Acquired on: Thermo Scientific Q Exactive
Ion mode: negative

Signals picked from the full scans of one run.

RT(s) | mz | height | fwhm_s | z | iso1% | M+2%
173 | 924.507 | 1.4e5 | 5 | - | - | -
173 | 78.035 | 1.3e5 | 5 | - | - | -
173 | 301.005 | 1.4e5 | 4 | - | - | -
173 | 363.146 | 1.3e5 | 4 | - | - | -
173 | 356.157 | 1.2e5 | 5 | - | - | -
174 | 100.004 | 5.4e5 | 7 | - | - | -
174 | 135.045 | 4.8e5 | 10 | - | - | -
174 | 446.202 | 4.7e5 | 7 | 1 | 34 | -
174 | 704.295 | 3.6e5 | 4 | - | - | -
174 | 209.118 | 1.9e5 | 7 | - | - | -
174 | 180.842 | 1.8e5 | 6 | - | - | -
174 | 139.076 | 1.8e5 | 14 | - | - | -
174 | 160.040 | 1.4e5 | 6 | - | - | -
174 | 270.618 | 8.4e5 | 5 | 2 | 39 | -
174 | 514.653 | 7.4e5 | 2 | 1 | 29 | -
174 | 166.040 | 6.0e5 | 5 | - | - | -
174 | 351.218 | 5.2e5 | 9 | - | - | -
174 | 462.232 | 3.3e5 | 8 | 1 | 34 | -
174 | 166.044 | 3.2e5 | 5 | - | - | -
174 | 226.061 | 2.8e5 | 4 | - | - | -
174 | 431.338 | 2.8e5 | 5 | - | - | -
174 | 361.223 | 2.8e5 | 9 | - | - | -
174 | 923.504 | 2.7e5 | 6 | - | - | -
174 | 185.118 | 2.5e5 | 6 | - | - | -
174 | 241.108 | 2.0e5 | 9 | - | - | -
174 | 512.635 | 1.9e5 | 2 | - | - | -
174 | 199.097 | 1.7e5 | 9 | - | - | -
174 | 113.061 | 1.7e5 | 5 | - | - | -
174 | 267.160 | 1.4e5 | 5 | - | - | -
174 | 325.166 | 1.3e5 | 9 | - | - | -
174 | 574.268 | 5.8e5 | 4 | 1 | 35 | -
174 | 331.191 | 5.2e5 | 6 | 1 | 24 | -
174 | 272.127 | 3.6e5 | 6 | - | - | -
174 | 464.247 | 3.6e5 | 7 | - | - | -
174 | 405.286 | 2.6e5 | 4 | - | - | -
174 | 681.377 | 2.1e5 | 6 | - | - | -
174 | 211.097 | 2.0e5 | 6 | - | - | -
174 | 449.219 | 1.5e5 | 6 | - | - | -
174 | 325.202 | 1.5e5 | 11 | - | - | -
174 | 213.113 | 1.4e5 | 7 | - | - | -
174 | 379.249 | 1.4e5 | 3 | - | - | -
174 | 213.077 | 1.2e5 | 7 | - | - | -
174 | 201.077 | 1.2e5 | 8 | - | - | -
174 | 503.338 | 1.2e5 | 6 | - | - | -
175 | 241.039 | 6.1e5 | 5 | - | - | -
175 | 94.030 | 2.5e5 | 8 | - | - | -
175 | 157.087 | 2.0e5 | 11 | - | - | -
175 | 365.196 | 1.8e5 | 12 | - | - | -
175 | 215.092 | 1.7e5 | 9 | - | - | -
175 | 112.985 | 1.4e5 | 9 | - | - | -
175 | 169.050 | 1.3e5 | 8 | - | - | -
175 | 536.265 | 1.3e5 | 3 | - | - | -
175 | 491.358 | 9.5e5 | 4 | 1 | 25 | -
175 | 171.102 | 7.3e5 | 7 | - | - | -
175 | 513.919 | 5.6e5 | 4 | 1 | 29 | -
175 | 142.917 | 3.8e5 | 6 | - | - | -
175 | 462.253 | 2.6e5 | 4 | - | - | -
175 | 511.905 | 1.5e5 | 3 | - | - | -
175 | 183.102 | 1.4e5 | 10 | - | - | -
175 | 271.155 | 1.4e5 | 11 | - | - | -
175 | 333.207 | 6.0e5 | 5 | 1 | 25 | -
175 | 140.919 | 3.8e5 | 6 | - | - | -
175 | 317.175 | 3.6e5 | 5 | - | - | -
175 | 157.050 | 2.6e5 | 9 | - | - | -
175 | 340.184 | 2.0e5 | 5 | - | - | -
175 | 353.233 | 1.9e5 | 9 | - | - | -
175 | 357.192 | 1.8e5 | 6 | - | - | -
175 | 243.171 | 1.7e5 | 4 | - | - | -
175 | 347.207 | 1.7e5 | 7 | - | - | -
175 | 293.139 | 1.2e5 | 8 | - | - | -
175 | 191.107 | 1.2e5 | 8 | - | - | -
176 | 260.104 | 6.0e5 | 4 | - | - | -
176 | 479.373 | 5.4e5 | 4 | 1 | 31 | -
176 | 147.066 | 4.2e5 | 8 | - | - | -
176 | 281.139 | 1.9e5 | 13 | - | - | -
176 | 515.665 | 1.9e5 | 5 | - | - | -
176 | 885.548 | 1.6e5 | 3 | - | - | -
176 | 462.195 | 1.5e5 | 5 | - | - | -
176 | 544.257 | 1.4e5 | 4 | - | - | -
176 | 239.092 | 1.3e5 | 7 | - | - | -
176 | 513.899 | 2.8e5 | 6 | - | - | -
176 | 535.197 | 2.3e5 | 4 | - | - | -
176 | 127.076 | 1.9e5 | 8 | - | - | -
176 | 181.087 | 1.4e5 | 4 | - | - | -
176 | 171.066 | 1.4e5 | 8 | - | - | -
176 | 311.223 | 3.3e5 | 5 | - | - | -
176 | 391.197 | 3.1e5 | 5 | - | - | -
176 | 206.082 | 2.5e5 | 4 | - | - | -
176 | 357.061 | 2.4e5 | 4 | - | - | -
176 | 436.216 | 2.3e5 | 7 | - | - | -
176 | 355.176 | 2.0e5 | 5 | - | - | -
176 | 434.200 | 1.6e5 | 6 | - | - | -
176 | 209.045 | 6.0e5 | 4 | - | - | -
176 | 297.170 | 2.7e5 | 11 | - | - | -
176 | 333.192 | 2.2e5 | 6 | - | - | -
176 | 329.233 | 1.7e5 | 7 | - | - | -
176 | 857.518 | 1.6e5 | 3 | 1 | 58 | -
176 | 762.507 | 1.6e5 | 2 | - | - | -
176 | 338.121 | 1.4e5 | 4 | - | - | -
176 | 319.191 | 1.2e5 | 3 | - | - | -
